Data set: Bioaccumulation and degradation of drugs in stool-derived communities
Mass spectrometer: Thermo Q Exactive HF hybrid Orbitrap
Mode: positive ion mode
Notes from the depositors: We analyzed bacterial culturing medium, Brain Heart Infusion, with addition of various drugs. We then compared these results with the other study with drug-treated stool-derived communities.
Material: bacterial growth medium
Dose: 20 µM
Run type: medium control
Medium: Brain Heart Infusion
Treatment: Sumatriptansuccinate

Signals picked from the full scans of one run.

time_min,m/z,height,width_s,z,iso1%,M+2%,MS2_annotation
2.61,437.215,5.5e6,2,1,22,-,
2.62,187.108,8.4e7,2,1,8,-,
2.62,175.108,7.1e7,2,1,8,-,Gly-Val; C7H14N2O3 [M+H]+
2.62,261.145,8.6e7,3,1,11,1,C11H21N2O5+
2.62,79.022,6.4e6,4,-,-,-,
2.62,245.077,5.8e6,2,-,-,-,
2.62,217.082,5.4e6,2,1,10,-,
2.63,230.150,1.3e7,2,1,12,-,C10H20N3O3+
2.63,752.923,9.1e6,3,2,81,-,
2.64,219.134,5.0e7,3,1,9,1,C9H19N2O4+
2.64,290.171,5.2e6,5,1,12,-,
2.64,90.055,2.5e7,1,-,-,-,
2.64,258.109,1.3e7,2,1,10,-,
2.64,244.141,1.0e7,2,1,10,-,C9H18N5O3+
2.64,332.182,9.6e6,2,1,14,-,
2.64,696.333,7.7e6,3,1,39,9,
2.65,260.161,5.8e7,3,1,11,1,
2.65,428.251,4.5e7,2,1,22,3,C19H34N5O6+
2.65,674.351,4.1e7,3,1,36,9,
2.65,189.123,2.5e7,2,1,9,-,
2.65,450.233,9.3e6,2,1,21,-,C19H33N5NaO6+
2.65,357.213,6.8e6,3,1,16,-,
2.66,176.092,1.6e8,2,1,8,1,C7H13NO4 [M+H]+
2.66,217.130,1.5e7,2,1,9,-,
2.66,414.235,1.1e7,3,1,20,-,C18H32N5O6+
2.66,440.251,4.8e6,2,1,21,-,
2.66,132.077,1.9e8,2,1,4,-,
2.66,205.118,2.0e7,2,1,8,-,
2.66,628.313,1.7e7,2,1,31,-,C27H46N7O8S+
2.66,91.059,1.4e7,2,-,-,-,
2.66,146.081,1.3e7,4,1,9,-,
2.66,426.753,7.7e6,2,2,40,-,
2.66,90.057,7.5e6,1,-,-,-,
2.66,267.109,5.0e6,2,-,-,-,
2.67,344.182,4.6e7,2,1,16,2,C15H26N3O6+
2.67,232.129,1.1e7,2,1,10,-,
2.67,285.167,9.8e6,2,1,11,-,C11H21N6O3+
2.67,229.118,8.6e6,2,1,11,-,
2.67,280.139,8.1e6,5,1,14,-,C11H22NO7+
2.67,93.074,8.0e6,2,-,-,-,
2.67,86.097,6.4e6,2,-,-,-,
2.68,286.151,9.3e6,2,1,14,-,
2.68,575.283,5.1e6,4,1,32,6,
2.68,200.176,1.4e7,2,1,11,-,C10H22N3O+
2.68,303.166,1.1e7,2,1,14,-,
2.68,746.355,8.1e6,3,1,45,14,
2.69,246.145,4.4e7,3,1,11,1,
2.69,299.135,6.8e6,2,1,15,9,
2.69,318.166,6.4e6,4,-,-,-,C13H24N3O6+
2.70,271.151,5.9e6,2,1,8,-,
2.70,317.182,5.0e6,6,1,12,-,
2.70,269.161,7.8e7,2,1,12,1,
2.70,129.066,6.6e7,2,1,5,-,C5H9N2O2+
2.70,217.118,5.2e7,2,1,9,-,C9H17N2O4+
2.70,216.134,2.1e7,2,1,9,-,C9H18N3O3+
2.70,203.114,8.1e6,2,1,8,-,C7H15N4O3+
2.70,486.256,5.4e6,2,1,29,-,
2.71,120.066,3.1e8,2,1,4,1,C4H10NO3+
2.71,102.055,4.3e7,2,1,4,-,
2.71,247.129,3.3e7,2,-,-,-,C10H19N2O5+
2.71,74.061,2.4e7,2,1,4,-,
2.71,173.092,2.3e7,2,1,7,-,C7H13N2O3+
2.72,444.245,3.2e7,3,1,21,3,C19H34N5O7+
2.72,258.145,1.3e7,2,1,10,-,C11H20N3O4+
2.72,630.325,1.2e7,3,1,35,9,C30H44N7O8+
2.72,233.113,8.8e6,2,1,12,5,
2.72,161.092,3.8e7,2,1,6,-,
2.72,205.118,2.1e7,2,1,9,-,
2.72,615.281,1.5e7,2,1,30,7,C26H43N6O9S+
2.72,112.087,8.2e6,2,1,6,-,
2.72,86.097,6.4e6,14,-,-,-,
2.72,257.161,5.2e6,2,1,11,-,
2.72,244.094,5.2e6,2,1,9,-,
2.73,346.055,6.9e6,2,1,10,-,
2.73,491.217,5.8e6,2,1,24,-,
2.73,813.436,5.2e6,2,1,49,12,
2.73,265.122,5.1e6,2,-,-,-,
2.74,243.145,1.3e7,2,1,10,6,C10H19N4O3+
2.74,175.108,1.1e7,2,-,-,-,C7H15N2O3+
2.74,366.214,1.9e8,2,1,18,2,
2.74,582.325,3.2e7,2,1,30,6,C26H44N7O8+
2.74,76.040,2.4e7,2,1,2,-,
2.74,545.293,5.8e6,2,1,26,6,C23H41N6O9+
2.75,262.140,1.7e7,2,1,10,-,C10H20N3O5+
2.75,560.293,8.4e6,2,1,26,5,C24H42N5O10+
2.76,230.114,1.7e8,3,1,11,1,C9H16N3O4+
2.76,245.113,2.0e7,2,1,11,-,
2.76,657.273,5.8e6,2,1,33,9,
2.76,748.370,1.1e7,2,1,40,13,
2.76,191.103,1.1e7,2,1,8,-,
2.76,508.288,7.7e6,2,1,27,-,C23H38N7O6+
2.77,166.053,1.1e8,2,1,5,4,Methionine sulfoxide; C5H11NO3S [M+H]+
2.77,156.150,1.5e7,2,1,10,-,C8H18N3+
2.77,286.151,1.5e7,2,1,11,-,C11H20N5O4+
2.77,272.136,4.8e6,2,-,-,-,
2.78,267.109,2.1e7,2,1,11,-,
2.78,347.193,1.7e7,2,1,15,-,
2.78,79.022,6.3e6,7,-,-,-,
2.78,218.125,5.4e6,2,-,-,-,
2.78,132.102,1.9e7,2,-,-,-,
